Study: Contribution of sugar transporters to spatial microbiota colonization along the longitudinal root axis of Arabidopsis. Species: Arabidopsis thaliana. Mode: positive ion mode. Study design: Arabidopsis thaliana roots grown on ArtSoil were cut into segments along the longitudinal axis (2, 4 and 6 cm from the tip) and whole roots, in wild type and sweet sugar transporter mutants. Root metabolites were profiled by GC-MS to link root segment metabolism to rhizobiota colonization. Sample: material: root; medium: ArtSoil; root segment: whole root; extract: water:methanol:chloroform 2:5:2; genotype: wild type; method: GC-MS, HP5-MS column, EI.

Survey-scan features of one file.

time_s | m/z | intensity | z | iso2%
317 | 66.019 | 6.1e3 | - | -
317 | 149.054 | 1.9e4 | - | -
317 | 191.108 | 1.7e4 | - | -
317 | 192.106 | 3.4e3 | - | -
317 | 285.044 | 4.5e3 | 1 | -
317 | 133.015 | 2.8e4 | - | -
317 | 192.984 | 2.3e4 | - | -
317 | 266.017 | 1.9e4 | - | -
317 | 131.037 | 1.5e4 | - | -
317 | 189.019 | 1.4e4 | 1 | -
317 | 267.016 | 1.4e4 | 1 | -
317 | 127.022 | 7.5e3 | - | -
317 | 206.047 | 6.0e3 | - | -
317 | 124.997 | 5.7e3 | - | -
317 | 208.031 | 5.6e3 | - | -
317 | 115.003 | 5.3e3 | - | -
317 | 126.014 | 5.0e3 | - | -
317 | 117.018 | 4.7e3 | - | -
317 | 102.965 | 4.4e3 | - | -
317 | 209.026 | 4.4e3 | - | -
317 | 193.983 | 4.2e3 | - | -
317 | 118.996 | 4.1e3 | - | -
317 | 162.971 | 3.3e3 | - | -
317 | 103.000 | 3.2e3 | - | -
317 | 299.059 | 3.2e3 | 1 | -
317 | 194.981 | 3.1e3 | - | -
317 | 205.047 | 2.5e4 | - | -
317 | 175.039 | 1.6e4 | - | -
317 | 262.112 | 1.1e4 | - | -
317 | 176.985 | 6.4e3 | - | -
317 | 119.034 | 5.7e3 | - | -
317 | 159.114 | 5.0e3 | - | -
317 | 234.970 | 3.9e3 | - | -
317 | 174.043 | 3.8e3 | - | -
317 | 162.968 | 3.6e3 | - | -
317 | 203.000 | 3.3e3 | 1 | -
318 | 178.994 | 3.9e3 | - | -
319 | 160.041 | 2.0e4 | 1 | -
319 | 73.123 | 4.9e3 | - | -
320 | 77.100 | 5.0e3 | - | -
321 | 132.082 | 2.1e4 | - | -
322 | 119.073 | 4.4e3 | - | -
322 | 144.082 | 4.6e3 | - | -
322 | 159.105 | 3.7e3 | - | -
323 | 80.044 | 7.8e3 | - | -
326 | 69.068 | 1.0e4 | - | -
326 | 89.040 | 2.2e4 | - | -
326 | 84.092 | 4.7e3 | - | -
328 | 70.015 | 3.2e3 | - | -
328 | 128.074 | 2.8e4 | 1 | -
328 | 131.060 | 1.7e4 | 1 | -
328 | 83.005 | 1.6e4 | - | -
328 | 85.021 | 7.2e3 | - | -
328 | 73.123 | 6.2e3 | 1 | -
328 | 84.025 | 5.7e3 | - | -
328 | 98.027 | 4.1e3 | - | -
328 | 61.016 | 4.2e3 | - | -
330 | 131.064 | 4.2e3 | - | -
330 | 116.051 | 1.9e4 | - | -
330 | 144.046 | 1.5e4 | 1 | -
330 | 100.056 | 8.5e3 | - | -
330 | 88.020 | 7.1e3 | - | -
330 | 129.036 | 5.5e3 | - | -
331 | 265.017 | 7.5e3 | - | -
331 | 248.984 | 4.6e3 | 1 | 24
332 | 67.053 | 1.1e4 | 1 | -
332 | 82.076 | 1.0e4 | - | -
332 | 83.084 | 7.3e3 | - | -
332 | 88.055 | 3.9e3 | - | -
333 | 91.023 | 3.2e3 | - | -
333 | 61.010 | 1.2e4 | - | -
333 | 69.068 | 1.1e4 | - | -
333 | 84.092 | 4.4e3 | - | -
334 | 119.074 | 1.8e4 | 1 | 5
334 | 90.037 | 5.2e3 | - | -
342 | 102.071 | 4.4e3 | - | -
345 | 103.043 | 5.8e3 | - | -
345 | 175.100 | 2.8e4 | 1 | 4
345 | 160.077 | 1.3e4 | 1 | 7
345 | 86.058 | 1.1e4 | - | -
345 | 75.104 | 9.4e3 | - | -
345 | 142.066 | 6.7e3 | - | -
345 | 89.035 | 3.4e3 | - | -
345 | 104.033 | 3.1e3 | - | -
345 | 131.085 | 2.2e4 | - | -
346 | 193.069 | 3.6e3 | - | -
346 | 237.095 | 3.3e3 | - | -
347 | 131.064 | 3.4e3 | - | -
349 | 160.101 | 6.0e3 | 1 | -
349 | 88.056 | 9.4e3 | - | -
349 | 89.042 | 3.9e3 | 1 | -
349 | 78.030 | 3.1e4 | - | -
349 | 167.073 | 1.8e4 | - | -
349 | 122.004 | 1.4e4 | 1 | -
349 | 136.023 | 6.1e3 | - | -
349 | 97.045 | 5.0e3 | - | -
349 | 137.027 | 3.7e3 | - | -
349 | 83.030 | 3.7e3 | - | -
349 | 168.073 | 3.4e3 | - | -
349 | 95.030 | 3.3e3 | - | -
351 | 190.999 | 1.6e4 | - | -
351 | 225.041 | 1.3e4 | - | -
351 | 279.069 | 8.8e3 | 1 | 24
351 | 247.006 | 6.9e3 | 1 | 22
351 | 210.026 | 5.7e3 | - | -
351 | 263.038 | 4.8e3 | 1 | -
351 | 193.009 | 4.6e3 | 1 | -
351 | 189.020 | 4.3e3 | - | -
351 | 133.014 | 4.2e3 | - | -
351 | 192.000 | 3.4e3 | - | -
357 | 83.048 | 3.2e3 | 1 | -
358 | 207.030 | 1.5e4 | 1 | -
358 | 295.099 | 3.5e3 | 1 | -
359 | 79.121 | 4.7e3 | - | -
359 | 174.056 | 1.9e4 | 1 | -
359 | 72.051 | 6.6e3 | - | -
359 | 74.017 | 5.5e3 | - | -
359 | 89.040 | 3.9e3 | - | -
361 | 71.084 | 5.9e3 | - | -
361 | 151.054 | 4.6e3 | - | -
363 | 247.006 | 1.0e4 | - | -
363 | 191.000 | 2.8e4 | - | -
363 | 225.040 | 2.4e4 | 1 | 14
363 | 279.068 | 1.4e4 | 1 | -
363 | 73.123 | 1.3e4 | - | -
363 | 247.005 | 1.0e4 | - | -
363 | 210.025 | 9.9e3 | - | -
363 | 193.009 | 8.2e3 | 1 | 9
363 | 263.037 | 7.6e3 | 1 | -
363 | 133.013 | 7.2e3 | - | -
363 | 189.020 | 7.0e3 | - | -
363 | 192.000 | 5.4e3 | - | -
363 | 176.985 | 4.8e3 | - | -
363 | 265.049 | 4.3e3 | - | -
363 | 133.043 | 4.2e3 | - | -
363 | 211.019 | 3.5e3 | - | -
363 | 117.019 | 3.2e3 | - | -
363 | 248.007 | 3.1e3 | - | -
364 | 110.019 | 2.8e4 | 1 | -
364 | 78.027 | 1.8e4 | - | -
364 | 64.011 | 1.2e4 | - | -
364 | 63.005 | 9.8e3 | - | -
364 | 88.055 | 5.2e3 | - | -
364 | 132.063 | 4.2e3 | - | -
364 | 88.018 | 3.2e3 | - | -
364 | 72.038 | 1.7e4 | - | -
364 | 60.024 | 1.2e4 | - | -
364 | 131.066 | 1.2e4 | - | -
364 | 77.100 | 9.4e3 | - | -
364 | 187.087 | 9.4e3 | 1 | 6
364 | 118.047 | 7.0e3 | - | -
364 | 100.020 | 3.8e3 | - | -
364 | 104.013 | 3.3e3 | - | -
366 | 133.046 | 2.8e4 | - | -
366 | 192.089 | 2.2e4 | - | -
366 | 133.012 | 2.2e4 | - | -
366 | 75.104 | 1.0e4 | - | -
366 | 150.052 | 1.0e4 | - | -
366 | 175.059 | 8.6e3 | 1 | 10
366 | 193.086 | 8.6e3 | - | -
366 | 151.041 | 6.2e3 | 1 | -
366 | 203.053 | 5.9e3 | - | -
366 | 103.002 | 5.0e3 | - | -
366 | 87.025 | 3.3e3 | - | -
367 | 219.084 | 2.8e4 | 1 | 9
367 | 131.033 | 2.7e4 | 1 | -
367 | 88.033 | 1.3e4 | 1 | -
367 | 61.010 | 9.6e3 | - | -
367 | 129.036 | 9.6e3 | - | -
367 | 101.040 | 7.9e3 | - | -
367 | 115.003 | 6.0e3 | - | -
367 | 66.520 | 5.7e3 | - | -
367 | 67.017 | 4.6e3 | - | -
367 | 70.021 | 3.5e3 | - | -
367 | 129.070 | 9.3e3 | - | -
367 | 173.097 | 5.7e3 | 1 | -
368 | 143.050 | 3.7e3 | 1 | -
368 | 168.061 | 7.2e3 | - | -
368 | 108.023 | 6.3e3 | - | -
368 | 135.044 | 5.0e3 | - | -
368 | 118.048 | 4.5e3 | - | -
368 | 115.056 | 2.2e4 | 1 | -
368 | 242.078 | 3.1e3 | 1 | -
370 | 221.082 | 4.3e3 | 1 | -
372 | 118.043 | 3.5e3 | - | -
372 | 117.035 | 2.4e4 | - | -
372 | 131.050 | 1.1e4 | - | -
372 | 129.036 | 6.3e3 | - | -
372 | 81.069 | 4.0e3 | 1 | -
372 | 132.057 | 3.1e3 | - | -
376 | 133.040 | 4.6e3 | - | -
376 | 66.020 | 9.2e3 | - | -
376 | 177.073 | 8.4e3 | 1 | 13
376 | 205.069 | 4.5e3 | 1 | -
376 | 161.079 | 3.5e3 | - | -
376 | 207.031 | 2.1e4 | 1 | -
376 | 281.102 | 6.6e3 | - | -
376 | 193.009 | 6.2e3 | - | -
376 | 209.019 | 4.9e3 | - | -
376 | 237.045 | 7.9e3 | 1 | 16
376 | 191.000 | 3.1e3 | - | -
384 | 156.082 | 6.0e3 | - | -
384 | 174.092 | 3.7e3 | 1 | -
384 | 154.029 | 3.5e3 | - | -
384 | 217.070 | 4.2e3 | - | -
385 | 71.060 | 8.5e3 | - | -
385 | 128.081 | 6.6e3 | - | -
385 | 69.040 | 3.4e3 | - | -
385 | 170.022 | 4.5e3 | - | -
387 | 173.097 | 1.5e4 | 1 | 5
387 | 117.071 | 9.4e3 | - | -
387 | 155.087 | 8.8e3 | 1 | -
387 | 115.055 | 5.7e3 | 1 | -
387 | 81.068 | 3.3e3 | - | -
388 | 154.030 | 9.5e3 | 1 | -
388 | 144.095 | 5.1e3 | 1 | -
390 | 201.127 | 3.9e3 | 1 | -
390 | 113.094 | 1.3e4 | 1 | -
390 | 95.084 | 5.1e3 | 1 | -
391 | 71.084 | 4.2e3 | - | -
393 | 105.032 | 9.4e3 | 1 | -
394 | 187.149 | 4.0e3 | 1 | -
394 | 103.055 | 3.3e3 | - | -
394 | 244.040 | 1.9e4 | 1 | 8
394 | 151.039 | 1.2e4 | - | -
394 | 133.014 | 3.2e3 | - | -
395 | 190.105 | 4.4e3 | - | -
395 | 148.065 | 1.7e4 | - | -
395 | 131.035 | 8.1e3 | - | -
396 | 204.085 | 1.9e4 | 1 | 7
396 | 66.020 | 6.2e3 | - | -
398 | 75.104 | 4.5e3 | - | -
405 | 155.013 | 1.3e4 | 1 | 7
405 | 240.029 | 9.8e3 | - | -
405 | 225.056 | 8.7e3 | - | -
405 | 332.073 | 6.2e3 | 1 | -
405 | 102.072 | 1.6e4 | - | -
405 | 154.120 | 1.1e4 | 1 | -
405 | 83.084 | 1.0e4 | 1 | -
405 | 139.134 | 8.2e3 | 1 | -
405 | 124.110 | 7.7e3 | 1 | -
405 | 82.065 | 7.5e3 | - | -
405 | 169.143 | 7.0e3 | - | -
405 | 278.102 | 7.0e3 | 1 | 14
405 | 69.068 | 4.3e3 | - | -
405 | 221.082 | 4.3e3 | 1 | 19
405 | 105.017 | 4.2e3 | - | -
405 | 88.018 | 4.1e3 | - | -
405 | 81.067 | 3.5e3 | - | -
405 | 96.082 | 3.4e3 | - | -
405 | 97.088 | 1.1e4 | 1 | -
405 | 67.053 | 4.6e3 | - | -
405 | 126.090 | 3.9e3 | - | -
408 | 325.110 | 9.3e3 | 1 | 19
408 | 265.017 | 6.1e3 | 1 | -
408 | 207.030 | 5.9e3 | - | -
408 | 248.986 | 4.1e3 | 1 | -
409 | 97.088 | 1.2e4 | 1 | -
409 | 154.121 | 1.0e4 | 1 | 2
409 | 83.084 | 1.0e4 | 1 | -
409 | 139.134 | 8.5e3 | 1 | -
409 | 82.065 | 7.2e3 | - | -
409 | 124.111 | 7.1e3 | 1 | -
409 | 169.144 | 5.5e3 | - | -
409 | 67.053 | 4.4e3 | - | -
409 | 81.068 | 3.9e3 | - | -
410 | 126.089 | 3.7e3 | - | -
411 | 100.037 | 4.5e3 | 1 | -
414 | 131.038 | 5.3e3 | - | -
414 | 145.067 | 3.3e3 | - | -
415 | 125.040 | 5.4e3 | - | -
416 | 110.019 | 7.1e3 | 1 | -
416 | 225.055 | 5.1e3 | - | -
416 | 221.082 | 3.2e3 | - | -
418 | 152.051 | 1.1e4 | 1 | 5
421 | 176.040 | 5.0e3 | - | -
421 | 115.002 | 2.7e4 | - | -
421 | 151.043 | 2.5e4 | 1 | -
421 | 61.014 | 2.3e4 | - | -
421 | 60.031 | 2.2e4 | - | -
421 | 76.026 | 2.0e4 | - | -
421 | 102.030 | 1.9e4 | - | -
421 | 66.020 | 1.8e4 | - | -
421 | 117.050 | 1.8e4 | - | -
421 | 88.028 | 1.5e4 | - | -
421 | 103.001 | 1.5e4 | - | -
421 | 70.021 | 1.4e4 | - | -
421 | 104.048 | 1.4e4 | - | -
421 | 188.054 | 1.2e4 | - | -
421 | 118.028 | 1.2e4 | - | -
421 | 164.076 | 1.1e4 | - | -
421 | 175.048 | 1.0e4 | - | -
421 | 105.022 | 1.0e4 | - | -
421 | 71.030 | 8.7e3 | - | -
421 | 116.017 | 8.5e3 | - | -
421 | 158.008 | 7.1e3 | - | -
421 | 113.023 | 7.0e3 | - | -
421 | 136.043 | 6.7e3 | - | -
421 | 143.991 | 6.1e3 | 1 | -
421 | 223.078 | 4.6e3 | - | -
421 | 63.002 | 4.6e3 | - | -
421 | 86.971 | 4.5e3 | - | -
421 | 99.016 | 4.3e3 | - | -
421 | 121.024 | 4.2e3 | - | -
421 | 238.102 | 4.1e3 | - | -
421 | 87.003 | 3.8e3 | - | -
421 | 66.520 | 3.5e3 | - | -
421 | 147.438 | 3.4e3 | - | -
421 | 129.976 | 3.4e3 | - | -
421 | 165.061 | 3.3e3 | - | -
421 | 144.065 | 3.3e3 | - | -
421 | 189.065 | 3.1e3 | - | -
421 | 221.211 | 3.3e3 | - | -
422 | 222.934 | 4.0e3 | - | -
422 | 270.989 | 3.1e3 | - | -
422 | 250.968 | 1.4e4 | 1 | 26
422 | 339.035 | 1.3e4 | 1 | 24
422 | 248.985 | 1.0e4 | 1 | -
422 | 323.005 | 9.9e3 | 1 | -
422 | 269.992 | 7.8e3 | - | -
422 | 191.000 | 7.2e3 | - | -
422 | 153.990 | 6.9e3 | - | -
422 | 177.073 | 5.8e3 | 1 | -
422 | 192.983 | 5.5e3 | 1 | -
422 | 285.007 | 5.1e3 | - | -
422 | 219.084 | 4.4e3 | - | -
422 | 359.062 | 4.3e3 | - | -
422 | 265.016 | 4.2e3 | 1 | -
422 | 325.012 | 4.2e3 | - | -
422 | 222.937 | 4.0e3 | - | -
422 | 236.953 | 3.5e3 | - | -
422 | 155.050 | 7.0e3 | - | -
423 | 207.029 | 6.7e3 | - | -
423 | 117.046 | 1.0e4 | - | -
423 | 113.082 | 5.0e3 | 1 | -
423 | 142.066 | 1.8e4 | 1 | 4
424 | 262.144 | 4.0e3 | - | -
426 | 71.048 | 9.3e3 | - | -
426 | 101.040 | 5.4e3 | - | -
426 | 111.066 | 4.0e3 | 1 | -
427 | 117.069 | 3.3e3 | - | -
429 | 137.058 | 3.2e3 | - | -
430 | 86.095 | 2.8e4 | 1 | -
430 | 152.051 | 5.8e3 | 1 | -
430 | 355.066 | 1.8e4 | 1 | 21
430 | 266.996 | 1.5e4 | - | -
430 | 267.995 | 3.9e3 | - | -
431 | 85.039 | 4.5e3 | - | -
433 | 191.090 | 4.5e3 | - | -
433 | 117.070 | 4.2e3 | - | -
434 | 157.066 | 6.8e3 | 1 | -
436 | 187.113 | 1.1e4 | 1 | 8
436 | 117.036 | 8.8e3 | - | -
436 | 129.036 | 3.1e3 | - | -
437 | 131.045 | 4.3e3 | - | -
438 | 355.065 | 6.6e3 | - | -
438 | 266.996 | 7.2e3 | 1 | 21
441 | 135.044 | 3.2e3 | - | -
441 | 106.064 | 1.8e4 | 1 | -
441 | 195.105 | 1.3e4 | 1 | 4
441 | 149.060 | 1.2e4 | - | -
441 | 178.066 | 1.0e4 | - | -
441 | 82.529 | 7.9e3 | - | -
441 | 179.072 | 4.8e3 | - | -
441 | 104.049 | 4.2e3 | - | -
441 | 105.056 | 3.2e3 | - | -
444 | 70.064 | 2.2e4 | 1 | -
444 | 265.017 | 2.7e4 | 1 | 23
444 | 248.986 | 1.8e4 | - | -
444 | 149.054 | 1.7e4 | - | -
444 | 207.030 | 1.5e4 | 1 | 15
444 | 191.000 | 6.2e3 | - | -
444 | 249.987 | 5.5e3 | - | -
444 | 250.993 | 4.9e3 | 1 | -
444 | 133.042 | 3.3e3 | - | -
444 | 205.019 | 3.3e3 | - | -
444 | 86.095 | 2.3e4 | 1 | -
444 | 131.036 | 6.0e3 | - | -
444 | 69.069 | 6.8e3 | - | -
445 | 97.100 | 6.9e3 | 1 | -
445 | 67.053 | 6.3e3 | - | -
445 | 109.100 | 6.0e3 | 1 | -
445 | 68.060 | 4.0e3 | - | -
445 | 124.123 | 3.6e3 | 1 | -
446 | 82.076 | 3.5e3 | - | -
446 | 266.998 | 3.2e3 | - | -
447 | 89.041 | 7.9e3 | - | -
447 | 98.999 | 3.8e3 | - | -
447 | 256.069 | 2.5e4 | 1 | 10
447 | 195.004 | 2.3e4 | 1 | -
447 | 133.012 | 1.9e4 | - | -
447 | 134.993 | 1.7e4 | - | -
447 | 98.006 | 1.6e4 | - | -
447 | 149.050 | 9.9e3 | - | -
447 | 135.038 | 6.0e3 | - | -
447 | 115.002 | 5.7e3 | - | -
447 | 151.029 | 5.2e3 | - | -
447 | 180.953 | 5.2e3 | - | -
447 | 120.982 | 5.2e3 | - | -
447 | 118.997 | 4.5e3 | - | -
